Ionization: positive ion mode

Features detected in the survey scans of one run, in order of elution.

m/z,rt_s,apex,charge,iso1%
554.844,246,1.3e4,3,66
554.673,246,1.2e4,3,106
670.419,246,9.6e3,-,-
675.018,246,9.4e3,-,-
831.491,246,8.6e3,-,-
661.616,246,8.1e3,-,-
667.008,246,7.9e3,-,-
568.175,246,6.5e3,-,-
553.169,246,5.7e3,-,-
669.000,246,5.2e3,-,-
633.185,246,5.1e3,-,-
674.218,246,3.1e4,1,40
564.852,246,2.7e4,3,148
564.028,246,2.4e4,3,155
838.513,246,2.2e4,2,53
837.024,246,2.1e4,1,47
561.354,246,1.8e4,3,64
674.027,246,1.7e4,-,-
562.179,246,1.6e4,-,-
670.018,246,1.5e4,-,-
566.181,246,1.4e4,-,-
670.220,246,1.3e4,-,-
562.012,246,1.3e4,3,88
561.187,246,1.3e4,2,88
560.674,246,7.6e3,-,-
669.816,246,7.6e3,-,-
562.516,246,7.5e3,-,-
555.676,246,7.4e3,-,-
835.926,246,5.5e3,-,-
641.196,246,5.2e3,-,-
683.023,247,3.0e4,-,-
573.186,247,2.6e4,-,-
683.623,247,2.5e4,1,45
849.518,247,2.3e4,2,55
848.027,247,2.1e4,2,153
571.365,247,2.1e4,2,105
568.691,247,2.0e4,3,61
682.831,247,1.7e4,-,-
568.860,247,1.5e4,-,-
838.260,247,1.5e4,2,124
